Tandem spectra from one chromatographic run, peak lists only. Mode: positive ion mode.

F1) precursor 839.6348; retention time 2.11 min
strong (>30%): 839.6404 351.3276 431.3209 781.4742 780.3417
medium (5-30%): 498.2173 779.4270 749.4133 696.3925 654.5482

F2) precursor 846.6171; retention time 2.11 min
strong (>30%): 438.3022 828.5404 184.0717 794.5295 661.6288 812.5130
medium (5-30%): 358.3225 810.5198 433.1539 828.4143

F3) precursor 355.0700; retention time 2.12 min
strong (>30%): 355.0706 266.9998
medium (5-30%): 285.0164 73.0486 250.9672

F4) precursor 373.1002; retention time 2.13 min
strong (>30%): 357.0692 373.1000 268.9978
medium (5-30%): 73.0498 268.0003 266.9973 357.0922 283.0588 267.0193 248.9924

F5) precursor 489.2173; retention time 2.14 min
strong (>30%): 377.0919 489.2162 321.0285 433.1530
medium (5-30%): 147.0203
weak (<5%): 175.0158

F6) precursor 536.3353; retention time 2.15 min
strong (>30%): 415.1934 435.1531 184.0708 439.1646 364.2603 434.1577 476.2415 173.0794
medium (5-30%): 195.0396 364.2722

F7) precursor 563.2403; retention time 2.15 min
strong (>30%): 563.2400 369.2102
medium (5-30%): 503.2612 442.2126
weak (<5%): 503.2013 503.0933 232.9848 371.0495 545.1431 503.2856

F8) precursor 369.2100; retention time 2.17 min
strong (>30%): 369.2112
medium (5-30%): 151.0099
weak (<5%): 351.2960 152.0170

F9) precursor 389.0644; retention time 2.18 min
strong (>30%): 195.0362 116.9683
medium (5-30%): 371.0560
weak (<5%): 389.0667 134.9802

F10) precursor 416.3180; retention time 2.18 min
strong (>30%): 416.3190 150.0580 296.1971 368.3117
medium (5-30%): 398.3046 133.0330 104.0538 283.2643 356.0672 328.2280

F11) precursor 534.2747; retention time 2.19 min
strong (>30%): 433.1558 534.2800 474.2484
medium (5-30%): 489.2203 321.0243 377.0822 448.3153 244.9989 516.2076 478.2207

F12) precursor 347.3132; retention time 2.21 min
strong (>30%): 195.0483 329.2462 259.0791
medium (5-30%): 329.0222

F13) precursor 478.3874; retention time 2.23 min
strong (>30%): 478.3850 437.2055
medium (5-30%): 377.1994 461.3656 460.3373 292.2971 295.1977 455.2227 418.1617 133.1013

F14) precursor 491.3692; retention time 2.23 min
strong (>30%): 195.0353 235.0777 433.2663 491.3694 473.2417
medium (5-30%): 116.9666 431.1708 430.2446 456.3406 277.2034

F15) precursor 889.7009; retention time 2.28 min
strong (>30%): 829.6447
medium (5-30%): 889.6957 847.6519
weak (<5%): 633.4216

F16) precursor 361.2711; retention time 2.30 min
strong (>30%): 279.2172
medium (5-30%): 320.2414 269.3043 297.2352 320.2572 240.9841 301.2169 287.2583
weak (<5%): 343.2811 277.2024

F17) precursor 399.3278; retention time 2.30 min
strong (>30%): 279.2174 280.2204
medium (5-30%): 339.2764 381.3071 339.2406 297.2243 280.2445 309.2318 121.0992 298.1895

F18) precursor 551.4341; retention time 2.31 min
strong (>30%): 295.1942 551.4297 491.2286 487.2806
medium (5-30%): 341.3061 491.2618 313.2019 473.2476 184.0725 429.2052

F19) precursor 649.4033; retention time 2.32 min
strong (>30%): 649.4001
medium (5-30%): 319.1954 393.2348
weak (<5%): 184.0741 508.3668 608.3948 455.2555 489.2876 459.2230

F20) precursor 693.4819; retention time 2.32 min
strong (>30%): 633.4265
medium (5-30%): 652.4031 651.4286 641.8971 573.4094 651.4507 658.4084 633.4926
weak (<5%): 649.4136 676.4214

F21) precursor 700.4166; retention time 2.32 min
strong (>30%): 700.4190
medium (5-30%): 641.3409 517.3580 641.3863
weak (<5%): 510.9708 448.9482 184.0691 547.3414 682.4299 587.0336

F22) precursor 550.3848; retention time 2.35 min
strong (>30%): 550.3816 184.0733
medium (5-30%): 490.2288 490.2914 532.3903
weak (<5%): 295.1984 490.2597 232.9819

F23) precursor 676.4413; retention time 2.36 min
strong (>30%): 676.4512
medium (5-30%): 184.0731 616.1830
weak (<5%): 491.3686 124.9995 195.0406 535.4172 341.3210 589.3792 658.3595

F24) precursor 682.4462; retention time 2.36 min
strong (>30%): 554.3342 622.3362
medium (5-30%): 524.8063 184.0741 104.1091 622.4056 664.3015 487.2718 624.4081
weak (<5%): 524.3785

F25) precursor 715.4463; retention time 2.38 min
strong (>30%): 184.0746
medium (5-30%): 341.3049 125.0016 510.7714 562.3083 547.3595 166.0649 524.3778 447.2852 697.4179

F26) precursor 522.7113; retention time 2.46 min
strong (>30%): 459.2184 500.8034 184.0724 491.7962
medium (5-30%): 506.3627 477.2294 136.9319 460.2245 501.3125 192.9567

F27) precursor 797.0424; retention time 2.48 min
strong (>30%): 797.0330 524.3727
medium (5-30%): 550.3831 546.3530 630.8514 547.3644 506.3652 184.0724 630.8726 104.1078

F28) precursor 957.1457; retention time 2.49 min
strong (>30%): 844.5757 957.1447 546.3535 815.9929 459.2209 718.8581
medium (5-30%): 503.2508 895.9865 562.3113 895.9106

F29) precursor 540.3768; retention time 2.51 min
strong (>30%): 540.3756 482.3243
medium (5-30%): 341.3033 59.0631 464.3153 499.2615 372.2253
weak (<5%): 523.4225 522.1961 400.9842

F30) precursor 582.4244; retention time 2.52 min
strong (>30%): 524.3719
medium (5-30%): 184.0735 582.4236 506.3613
weak (<5%): 300.2903

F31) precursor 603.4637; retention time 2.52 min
strong (>30%): 321.2109 603.4646
medium (5-30%): 339.2197

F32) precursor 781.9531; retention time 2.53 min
strong (>30%): 781.9563 720.9028
medium (5-30%): 751.4304 710.8655 524.3727 459.2215
weak (<5%): 638.2206 595.1413 461.3171 651.1700

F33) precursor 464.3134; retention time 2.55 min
strong (>30%): 464.3088
medium (5-30%): 428.3612 310.3180 292.2983 446.3165
weak (<5%): 310.3072 404.2171 98.9958

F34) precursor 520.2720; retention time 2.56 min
strong (>30%): 520.2750 459.2208
medium (5-30%): 503.2274 195.0357 377.0877 377.1016 479.2171 479.1961 477.2327
weak (<5%): 503.2580

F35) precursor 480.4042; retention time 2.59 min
strong (>30%): 480.4023
medium (5-30%): 339.2884 281.0513 371.0956
weak (<5%): 207.0314 85.0305 193.0476 427.3603 73.0525 85.0374

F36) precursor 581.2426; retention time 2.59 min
strong (>30%): 581.2418 525.1791
medium (5-30%): 337.0221 469.1170 393.0874
weak (<5%): 239.0470 579.4025

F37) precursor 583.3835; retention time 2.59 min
strong (>30%): 219.1724 583.3829 527.1882
medium (5-30%): 338.0297 337.0285 525.3777 470.1240 339.0262 526.1764 527.2252

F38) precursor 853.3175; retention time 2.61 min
strong (>30%): 853.3151 659.2869 217.0181

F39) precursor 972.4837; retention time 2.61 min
strong (>30%): 637.3051
medium (5-30%): 654.3313 972.4836 581.2427

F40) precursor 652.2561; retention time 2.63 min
strong (>30%): 463.0171 400.9954 467.3663 184.0728 637.2816 617.0884 617.1699 539.0631 539.0893 511.4011

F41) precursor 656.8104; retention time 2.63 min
strong (>30%): 639.3123 637.3027
medium (5-30%): 583.2484 581.2424 582.2488 656.8102 527.1870 525.1760 654.3359
weak (<5%): 640.3184

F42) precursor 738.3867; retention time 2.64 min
strong (>30%): 738.3920 637.3057 581.2393
medium (5-30%): 102.0926 525.1781
weak (<5%): 102.1279 720.2875 469.1169

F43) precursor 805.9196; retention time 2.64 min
strong (>30%): 637.3047 797.4111 805.9186 581.2390
medium (5-30%): 656.2812 525.1774
weak (<5%): 769.3959

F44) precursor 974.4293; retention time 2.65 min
strong (>30%): 974.4266 638.3085 637.3044 639.3108
medium (5-30%): 640.3143 655.3339 656.3362 582.2435 654.3311 581.2413

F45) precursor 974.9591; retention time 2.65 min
strong (>30%): 637.3061 974.9544 659.2864
medium (5-30%): 581.2433 654.3340 638.3098 639.3119
weak (<5%): 640.3121 966.4491

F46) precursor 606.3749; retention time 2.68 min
strong (>30%): 606.3802
medium (5-30%): 453.3591 465.3619 184.0730
weak (<5%): 395.3097 154.0253 412.0399 341.3070 508.4073 588.1656

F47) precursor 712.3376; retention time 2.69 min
strong (>30%): 637.3074 712.3403 581.2423
medium (5-30%): 184.0744 525.1808 638.3131
weak (<5%): 518.3457 599.0471 639.3096

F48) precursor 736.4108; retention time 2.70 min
strong (>30%): 736.4130
medium (5-30%): 100.1143 427.0135
weak (<5%): 428.0129 660.2897 718.4866 542.2573 637.3116 324.9074 676.4640

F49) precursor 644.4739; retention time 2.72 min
strong (>30%): 581.2407 525.1818 337.0244 393.0879 644.4711
medium (5-30%): 469.1178 585.3206 461.3207 463.0030 609.4350

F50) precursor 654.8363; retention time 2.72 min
strong (>30%): 637.3066 581.2420
medium (5-30%): 638.3105 525.1804 582.2465
weak (<5%): 337.0255 393.0860 469.1160

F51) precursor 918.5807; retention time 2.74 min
strong (>30%): 918.5762 637.3060
medium (5-30%): 581.2431
weak (<5%): 525.1790 282.2784

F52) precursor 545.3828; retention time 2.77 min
strong (>30%): 485.3602 545.3807
medium (5-30%): 351.2260
weak (<5%): 203.0680 504.2586 509.4164 489.1128

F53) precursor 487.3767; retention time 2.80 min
strong (>30%): 293.2953 487.3719 427.0125 427.3542
medium (5-30%): 324.9053 177.0881 232.9879 195.0366 293.3269
weak (<5%): 165.0925

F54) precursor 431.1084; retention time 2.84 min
strong (>30%): 237.0832 195.0351
medium (5-30%): 116.9672 431.1064

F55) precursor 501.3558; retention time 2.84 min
strong (>30%): 501.3550
medium (5-30%): 294.3163 483.3641
weak (<5%): 312.3263

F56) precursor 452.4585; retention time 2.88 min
strong (>30%): 452.4550
medium (5-30%): 308.2954 417.0846 341.0211 324.9841 309.3593 258.2787 100.1127 379.3772 308.3088

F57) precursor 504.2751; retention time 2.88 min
strong (>30%): 504.2762 443.2256
medium (5-30%): 461.2286 487.3233 469.2645

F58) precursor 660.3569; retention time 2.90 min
strong (>30%): 195.0357 660.3597 466.3323
medium (5-30%): 116.9672
weak (<5%): 466.3613 448.3210 625.1499 642.3998 184.0721

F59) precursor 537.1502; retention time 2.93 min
strong (>30%): 371.0997 355.0696 281.0498 266.9969
medium (5-30%): 223.0646 207.0317 503.1042 73.0491 519.1427
weak (<5%): 445.1186

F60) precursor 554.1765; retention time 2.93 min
strong (>30%): 371.1017 355.0702 223.0637
medium (5-30%): 281.0512 266.9992 554.1749 207.0322 537.1485 297.0824
weak (<5%): 519.1385

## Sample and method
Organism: Rattus norvegicus
This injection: material: mammary gland fat pad; method: QTOF positive mode
Project: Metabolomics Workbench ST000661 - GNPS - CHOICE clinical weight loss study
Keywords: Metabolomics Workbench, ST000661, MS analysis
